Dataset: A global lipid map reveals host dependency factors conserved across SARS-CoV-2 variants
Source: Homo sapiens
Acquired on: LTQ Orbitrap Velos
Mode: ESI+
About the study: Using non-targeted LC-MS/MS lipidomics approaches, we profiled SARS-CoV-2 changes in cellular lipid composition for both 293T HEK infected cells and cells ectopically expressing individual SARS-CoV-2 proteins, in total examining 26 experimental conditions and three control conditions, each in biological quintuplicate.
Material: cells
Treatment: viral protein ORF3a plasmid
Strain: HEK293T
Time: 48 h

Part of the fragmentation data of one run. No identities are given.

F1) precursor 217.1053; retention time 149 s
mz,intensity
100.0885,9
111.1311,7
125.1016,7
128.9509,7
135.1135,2
138.1389,4
155.1188,63
157.1908,6
158.0831,12
171.2103,7
173.0429,64
175.1085,5
199.1528,100

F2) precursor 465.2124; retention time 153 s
mz,intensity
209.0837,5
228.1774,4
277.3246,6
307.2202,15
311.0849,4
316.2451,4
359.3058,4
372.8050,6
391.2585,15
393.3424,5
394.8080,27
407.2325,4
422.1181,3
423.5032,21
437.1884,3
447.3925,100
448.4330,43
450.2511,3
452.7809,14
453.5108,46
456.2187,4
456.8534,53

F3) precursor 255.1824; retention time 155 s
mz,intensity
91.1048,11
104.9872,15
109.0982,3
155.1204,22
173.0290,61
185.1896,9
187.0653,100
191.1591,6
193.1737,3
194.1074,8
195.1451,3
197.2430,12
223.0532,14
237.1641,61

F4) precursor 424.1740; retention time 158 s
mz,intensity
181.0678,9
238.1215,8
271.1798,8
290.2021,19
303.1088,11
305.1317,12
330.2014,19
342.1361,29
343.3056,12
344.1934,9
356.4211,10
357.3012,22
363.3475,7
364.2851,11
382.3360,11
391.0997,9
392.2737,23
405.0443,30
406.1882,38
407.0749,43
415.2112,100
416.2850,16

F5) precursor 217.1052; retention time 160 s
mz,intensity
89.0750,3
125.1174,2
143.9182,8
146.1905,3
155.1147,99
155.9793,17
173.1210,100
186.1973,5
198.0747,15
199.1604,70
200.2410,12

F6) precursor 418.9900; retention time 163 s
mz,intensity
90.9768,6
104.9925,85
172.9802,21
186.9959,100
209.1177,2
234.1127,2
254.9848,6
268.9992,5

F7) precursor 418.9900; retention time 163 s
mz,intensity
116.1573,2
187.0656,3
209.1424,3
250.1647,2
254.9585,83
269.0057,100
336.9636,7
350.9591,5
376.2668,4
402.2502,15

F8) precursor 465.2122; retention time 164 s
mz,intensity
195.1331,6
209.1162,14
255.0970,9
300.0615,8
314.9452,8
331.2041,14
352.2004,10
357.1814,8
367.3079,6
381.3313,9
382.9351,43
396.3024,6
397.0866,26
398.1039,9
404.0280,9
405.2419,8
407.4934,12
412.2337,18
422.3686,21
423.2565,46
447.1595,100
448.2747,66

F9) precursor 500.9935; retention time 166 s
mz,intensity
100.9847,2
104.9924,36
128.9540,5
136.0453,2
141.8779,2
172.9803,18
186.9958,100
213.9580,3
254.9830,23
255.7896,2
268.9989,36
272.3402,2
420.2505,3
424.0214,4
436.2179,3
472.7475,3
474.1133,2

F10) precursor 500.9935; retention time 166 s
mz,intensity
269.0737,4
293.0726,2
336.9596,2
351.1168,12
417.3317,5
418.9413,100
433.0349,49
433.7665,4
443.3284,6
483.4642,9

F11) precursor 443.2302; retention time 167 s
mz,intensity
135.1029,3
140.9905,5
209.1548,10
235.2004,3
275.1300,100
279.0137,11
292.9500,37
309.2106,4
360.9503,11
375.0427,14
386.2559,8
387.1667,4
401.2760,9
407.3778,3
425.4158,15
426.3537,6

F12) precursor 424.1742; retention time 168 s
mz,intensity
134.8686,13
189.1971,27
229.1037,17
236.2980,21
260.8740,28
275.1819,21
283.2105,23
317.0715,31
320.1140,19
329.0824,15
342.7974,29
349.3387,20
357.1401,99
363.2180,15
365.2038,18
366.1971,15
371.3669,20
374.3564,18
378.0118,35
392.2297,13
393.3667,20
407.3415,100

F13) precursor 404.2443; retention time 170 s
mz,intensity
102.1391,22
135.1024,34
173.1099,6
209.0330,76
230.9956,12
234.2042,11
236.0020,100
237.2635,10
251.0757,6
270.0894,7
314.3194,6
320.1368,8
322.6846,5
326.3797,6
328.1810,6
343.3747,9
358.1653,7
360.2651,6
369.1747,18
377.1503,8
386.2964,54
387.2653,18

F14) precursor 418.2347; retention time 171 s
mz,intensity
116.0255,17
117.1044,14
209.1491,72
227.2462,11
250.2010,9
251.3029,40
277.2765,13
305.2598,11
324.2252,13
329.3581,11
334.1787,9
336.0776,16
346.3499,14
356.3934,30
360.3219,19
373.8221,27
377.3764,10
382.3419,48
383.3555,10
400.3228,100
401.3810,62
410.3392,10

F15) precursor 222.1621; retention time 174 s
mz,intensity
117.9076,10
153.1020,11
176.0192,10
182.0364,10
188.7721,10
195.1489,35
195.9949,11
204.1377,21
222.1601,100

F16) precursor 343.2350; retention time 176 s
mz,intensity
116.1337,4
199.1467,17
201.1689,100
282.2858,54
325.3168,2

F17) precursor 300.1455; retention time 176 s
mz,intensity
96.0900,1
99.9992,1
224.7840,1
300.1454,100

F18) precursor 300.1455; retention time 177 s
mz,intensity
113.0084,10
126.0460,8
135.1272,3
151.1800,6
153.1771,15
165.1770,4
181.1021,3
185.1313,6
198.2040,15
199.2207,28
221.2027,9
223.1817,10
243.2898,7
247.1963,8
255.1964,15
256.0591,7
268.2997,57
270.1927,31
272.2307,17
278.8542,20
283.2056,100
285.3151,9

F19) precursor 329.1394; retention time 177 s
mz,intensity
75.0106,4
117.1561,3
133.0809,9
174.9538,4
193.0945,20
195.1469,3
196.9039,3
235.0818,3
237.1737,6
240.9115,2
247.0637,5
251.0006,7
253.0548,20
255.1949,7
268.3197,47
269.3263,3
285.2248,3
287.0818,100
297.2010,3
311.2679,20
312.2450,5

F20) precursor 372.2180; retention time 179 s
mz,intensity
135.1013,7
170.1299,6
227.2044,8
234.0892,6
238.2373,10
259.2224,9
260.1808,10
269.2786,8
277.2294,10
278.2526,6
287.1829,9
299.2690,7
302.2077,17
311.9561,9
314.3554,10
327.3472,8
330.1749,23
340.2860,16
354.3123,100
355.1713,9
356.1717,33
363.2941,8

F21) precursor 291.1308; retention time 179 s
mz,intensity
92.9746,1
97.9697,1
120.9643,1
149.0677,1
178.0870,1
190.0416,1
218.2633,1
246.2658,1
267.9911,1
291.1305,100

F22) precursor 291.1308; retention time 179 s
mz,intensity
71.0349,37
111.0849,8
137.0341,18
161.1439,11
164.2044,19
175.2144,11
189.2087,12
191.0983,11
194.1522,34
198.0364,16
199.1958,37
202.2218,32
203.1052,16
223.2439,16
227.0056,24
231.1920,25
238.2034,56
247.2352,18
249.3047,42
255.3037,23
258.8897,20
273.1775,100

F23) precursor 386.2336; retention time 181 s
mz,intensity
135.0567,16
155.1911,8
190.1585,6
211.1876,6
219.1937,7
232.1502,8
245.1091,6
252.2313,8
267.1664,11
291.2497,7
312.2980,23
313.6593,7
324.2692,12
327.3469,19
328.3329,14
333.3757,10
344.0269,9
350.2947,14
367.2629,13
368.3552,54
369.3551,100
377.2607,7

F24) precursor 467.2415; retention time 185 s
mz,intensity
127.1370,10
183.1336,38
191.1422,53
275.1328,12
315.1321,9
317.2684,19
363.2812,14
379.2733,17
380.1618,22
382.0352,19
383.2798,21
384.8793,85
407.2294,35
409.2437,13
411.3672,10
422.0930,10
424.2885,18
425.2154,37
431.3220,31
435.3618,11
449.3018,100
450.2491,29

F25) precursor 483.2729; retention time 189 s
mz,intensity
176.9216,7
210.8358,8
419.2005,8
420.3680,7
444.9194,8
447.2010,100
464.7809,8

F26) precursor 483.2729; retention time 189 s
mz,intensity
143.0622,2
253.2426,3
275.2228,12
311.7542,3
314.9163,2
343.0659,2
390.0605,4
398.2610,5
398.8690,2
423.1880,12
425.2819,100
430.1841,3
436.6858,6
439.2013,3
440.4016,10
442.3805,3
447.2232,53
448.2776,17
451.4567,6
465.1096,10
466.2974,8

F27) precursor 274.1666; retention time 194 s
mz,intensity
116.0635,5
156.1706,10
172.1217,100
204.1938,9
232.9444,9
236.1519,20
239.1865,19
246.1086,8
257.1854,36

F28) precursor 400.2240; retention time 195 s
mz,intensity
105.0659,25
116.0907,68
199.1953,19
216.2344,12
250.1637,9
252.2687,13
282.1957,18
283.3040,9
285.2067,10
299.0511,32
300.2819,100
311.1760,16
313.9034,17
318.1749,14
340.3049,70
341.2973,24
342.3568,13
353.4085,16
363.3740,17
382.2433,64
383.3008,79
386.0600,12

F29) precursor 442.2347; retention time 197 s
mz,intensity
98.0444,18
111.0479,17
127.1339,32
136.0723,18
145.8865,17
167.9412,17
191.0611,18
198.9933,17
209.1436,17
246.7260,19
268.3364,17
272.0547,20
324.1017,24
357.1466,23
360.0302,19
406.1647,100
407.1674,22
420.8966,19
424.8499,19

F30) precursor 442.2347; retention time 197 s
mz,intensity
123.1210,6
163.0311,5
191.1287,7
229.1734,5
315.2965,5
316.2584,8
339.3699,3
344.9519,4
347.2970,9
357.3481,10
379.1815,3
381.2577,4
382.2740,15
383.2785,8
398.2855,9
401.1591,4
406.2806,19
423.4258,7
424.4750,21
425.3862,100
426.2459,5
433.4871,5

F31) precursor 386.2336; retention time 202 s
mz,intensity
102.1248,58
116.1263,7
121.0785,4
135.0719,5
155.2027,4
173.0512,27
191.1198,100
205.1870,4
213.0617,4
231.1016,8
232.2028,4
236.2011,43
300.3523,5
312.3883,4
323.2289,22
324.3403,9
328.3891,4
340.1797,13
350.3285,5
356.3032,6
368.1382,68
369.2348,16

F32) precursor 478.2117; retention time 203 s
mz,intensity
138.0523,9
196.1734,10
283.1874,20
300.8588,16
324.2027,23
327.2881,19
329.3347,14
345.1167,13
393.3311,46
399.3870,10
417.3100,26
418.1196,27
419.2536,31
420.1334,66
434.2110,28
434.9061,26
436.1331,12
442.4315,29
443.2411,100
455.3672,16
460.4101,43
461.3478,21

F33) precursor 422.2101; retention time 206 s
mz,intensity
135.1126,3
227.1118,6
229.1885,3
234.0914,2
236.2288,3
237.1082,3
364.1965,2
386.3203,100
387.2657,10
403.4215,3
404.3348,5
405.2835,11
413.7573,2

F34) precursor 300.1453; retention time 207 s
mz,intensity
83.0504,4
96.0214,4
102.1169,4
109.0730,5
113.9656,4
116.1538,3
128.9180,3
186.1321,3
189.2070,6
198.0805,8
199.0458,14
207.1711,14
209.1476,6
239.0347,19
241.2821,4
254.1943,52
259.1091,15
268.2758,44
269.2835,13
271.9422,5
281.9251,12
283.3166,100

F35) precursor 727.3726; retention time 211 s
mz,intensity
209.1456,7
275.1538,21
519.2126,56
559.2864,100
709.3474,4
710.4427,9

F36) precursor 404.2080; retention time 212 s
mz,intensity
103.0563,3
135.0386,17
173.0914,10
191.1798,23
219.1903,8
237.1514,100
305.3174,5
369.3645,3

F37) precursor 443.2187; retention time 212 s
mz,intensity
119.0292,20
262.2036,15
276.2488,18
278.9345,14
285.2722,11
293.3673,12
303.0544,18
316.2374,14
317.3062,12
327.3047,23
361.0936,43
369.3636,10
383.1983,60
385.2666,14
397.3912,12
399.1620,17
400.3457,17
401.2273,100
410.7062,11
424.3879,21
425.2674,86
426.3376,58

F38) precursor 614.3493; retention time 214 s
mz,intensity
135.0222,12
184.0744,7
251.7197,6
267.0398,25
330.2585,100
331.2389,28
351.3622,6
359.0874,9
386.2622,20
421.1780,6
480.3651,13
516.4357,8
529.0899,8
539.0668,6
547.0473,11
554.2927,9
556.4019,9
570.2007,6
579.5162,13
584.2958,10
596.3992,41
597.4597,36

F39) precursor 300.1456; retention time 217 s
mz,intensity
102.0951,9
124.1000,3
175.1891,18
180.1783,25
199.1589,12
228.2709,21
241.2410,5
242.0450,19
254.3159,12
264.3217,18
272.3254,21
282.1179,100

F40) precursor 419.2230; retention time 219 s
mz,intensity
107.0750,9
117.0416,4
135.0196,100
173.1153,3
191.0880,4
192.1461,3
233.1465,3
251.0382,7
252.1327,14
325.2528,12
401.0649,3

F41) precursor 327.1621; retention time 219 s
mz,intensity
98.9843,12
105.0706,3
107.0498,4
133.0654,9
135.0808,100
137.0600,8
173.0970,11
174.9931,4
175.0757,13
282.2443,9
327.1596,39

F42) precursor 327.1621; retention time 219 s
mz,intensity
105.0602,12
133.1323,24
135.1029,100
142.1640,4
162.9476,4
173.1685,14
175.0917,21
186.8460,2
193.1831,7
240.2442,4
251.0334,46
253.2559,12
267.2355,11
281.3347,11
282.3411,24
285.1324,3
295.2913,12
309.3661,15
310.3338,6

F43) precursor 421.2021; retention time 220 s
mz,intensity
107.1152,17
108.0232,12
135.0742,93
136.1697,100
137.0303,32
150.9913,11
192.1371,8
194.2133,11
229.2314,19
252.2282,8
253.0382,10
305.2683,12
324.2193,14
327.2465,16
329.3736,18
338.3944,20
339.1292,11
361.2028,8
363.1212,21
403.2364,62
404.2686,20
406.2069,9

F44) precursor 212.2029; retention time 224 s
mz,intensity
86.1009,65
113.1350,9
136.1159,100
140.1099,45
142.1664,9
153.1350,15
178.0656,42
179.2331,10
194.2299,36
195.2492,20

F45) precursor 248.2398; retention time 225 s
mz,intensity
91.0955,2
104.9403,10
122.2939,19
156.2540,100
212.3295,8
230.2877,13

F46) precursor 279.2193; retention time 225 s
mz,intensity
85.1025,8
89.1213,54
133.0908,36
149.0274,5
173.1309,48
177.1124,32
195.1205,100
205.0868,10
217.1611,12
235.2358,7
237.2993,2
261.1853,5

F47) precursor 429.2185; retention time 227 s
mz,intensity
183.1669,7
241.1523,6
247.8066,6
255.2791,9
265.1766,6
273.0999,6
311.1180,19
318.8909,37
341.1933,100
342.2801,23
347.1198,8
358.2726,15
359.0839,7
368.1013,7
369.2916,28
371.2882,69
376.3908,8
384.7533,9
393.4027,8
410.2708,10
411.3568,15
412.4524,45

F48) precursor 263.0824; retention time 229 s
mz,intensity
57.9446,13
105.0835,100
113.8846,76
122.0866,50
123.0385,32
137.1217,46
146.1557,21
181.0383,43
189.1592,75
200.1859,29
207.2028,37
233.2589,69
235.2606,30

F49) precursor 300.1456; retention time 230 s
mz,intensity
121.1512,11
123.1662,9
149.0440,21
164.1798,10
186.1883,5
199.1823,12
222.1674,7
227.2420,6
228.2217,16
230.0917,5
232.0719,11
237.1125,6
238.0806,5
240.2291,17
241.2347,6
243.2470,19
254.3136,12
268.3094,21
273.2293,4
281.3489,24
282.2801,36
283.2708,100

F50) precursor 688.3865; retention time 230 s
mz,intensity
267.1357,6
312.2538,6
327.2322,4
383.2817,6
386.2268,4
422.3582,4
432.0652,4
503.4522,6
508.1714,6
516.5610,6
520.4097,10
550.8013,3
554.3746,11
606.9695,9
614.4040,5
628.4579,7
629.5543,6
630.5532,7
644.1991,5
653.4229,8
670.4835,100
671.4921,8

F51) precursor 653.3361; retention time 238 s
mz,intensity
275.1461,14
519.3545,100
559.3762,29

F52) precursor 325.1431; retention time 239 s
mz,intensity
99.0222,10
107.1014,6
135.0909,47
141.1478,8
142.9032,100
160.9867,7
173.0522,6
179.1977,5
185.8329,5
207.2545,6
236.0579,8
237.2477,5
260.2970,5
267.2462,8
279.2992,9
280.2747,16
289.2670,8
290.1447,11
291.3233,6
293.3063,9
297.2725,7
307.3524,16

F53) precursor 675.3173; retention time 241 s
mz,intensity
337.1964,15
341.1273,20
372.1324,18
373.2281,23
512.7256,19
517.4798,15
534.6022,17
540.6091,24
541.2996,19
590.2981,36
593.0121,30
606.2601,21
608.2363,33
617.1169,20
631.2666,27
633.4175,100
634.6830,16
639.6256,42
644.4947,24
656.4828,44
657.3162,36
659.3754,20

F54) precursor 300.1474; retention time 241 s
mz,intensity
139.8914,1
168.9465,1
173.9796,1
238.1941,1
238.2156,3
239.2221,3
248.8361,1
282.2423,1
282.2801,1
300.1455,100

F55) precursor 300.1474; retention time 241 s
mz,intensity
99.0989,2
171.1782,3
213.2162,7
217.1110,2
238.1714,100
239.2049,34
254.2447,6
263.1162,8
281.6997,10
282.3183,50
283.2446,22

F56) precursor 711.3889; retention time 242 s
mz,intensity
275.0613,3
401.1028,3
425.1337,3
481.2521,7
486.0722,7
490.9634,3
493.0477,4
519.2477,17
521.2150,3
547.5008,4
553.0787,5
559.3954,8
570.8524,7
603.3677,4
629.0817,12
637.5422,6
649.4274,8
651.1688,9
653.2950,100
679.2277,5
686.0052,3
693.3685,7

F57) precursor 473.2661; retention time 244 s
mz,intensity
197.2540,27
240.9241,36
249.0256,31
281.3086,44
295.3357,15
311.1786,24
318.2762,15
323.7220,18
335.3508,38
339.2757,29
355.1544,24
357.1747,16
361.3038,27
399.3674,48
413.1932,24
415.2168,20
429.1234,46
431.2751,34
437.3271,26
445.2965,19
455.2138,100
456.3798,89

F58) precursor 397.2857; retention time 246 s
mz,intensity
117.0247,100
172.0231,2
208.9896,6
229.0715,4
230.1539,15
246.1185,2
264.8145,3
271.1043,56
315.0236,5
339.1467,11
351.2658,3
361.3601,3
371.3038,2
379.4674,10

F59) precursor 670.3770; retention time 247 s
mz,intensity
140.0919,19
248.1697,25
386.4231,35
392.4594,34
442.2561,27
521.5044,19
533.9660,31
549.0986,36
556.2904,28
559.4677,27
571.6838,19
572.7231,22
576.4221,32
588.1555,27
610.3994,100
613.1246,30
618.8154,24
642.5534,25
644.0793,35
651.5031,23
652.5419,65
653.5380,29

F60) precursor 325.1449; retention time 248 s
mz,intensity
105.1261,4
107.0496,5
127.9304,10
135.0958,31
142.9009,100
153.0950,2
193.0929,7
195.1704,4
237.0897,6
238.1749,6
247.1387,5
251.2157,10
253.1913,8
263.2852,2
265.1245,8
279.2827,5
281.1233,7
283.2573,9
284.0018,6
295.2693,5
307.2967,67
308.2931,9

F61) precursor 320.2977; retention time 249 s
mz,intensity
84.0966,12
91.0935,79
124.0610,18
126.0169,9
133.0927,9
136.1501,92
137.0525,39
138.1064,37
152.1351,22
185.2345,58
203.2092,14
212.2597,100
227.1683,21
229.1083,17
233.1545,8
245.2699,7
263.1552,15
284.2086,10
288.1839,13
289.2526,14
302.2652,89
303.1447,67

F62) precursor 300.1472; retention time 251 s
mz,intensity
121.1440,1
238.2162,2
239.2220,5
300.1456,100

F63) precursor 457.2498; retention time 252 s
mz,intensity
117.0565,10
172.9699,14
200.2200,22
239.1804,16
267.3089,12
274.9244,18
287.0470,10
289.1409,15
293.1866,16
310.3748,28
315.2716,15
325.2878,55
345.3273,13
371.2450,11
375.0720,11
377.0822,13
385.0929,16
397.1534,37
399.1792,100
399.9267,24
404.2010,22
439.3314,38
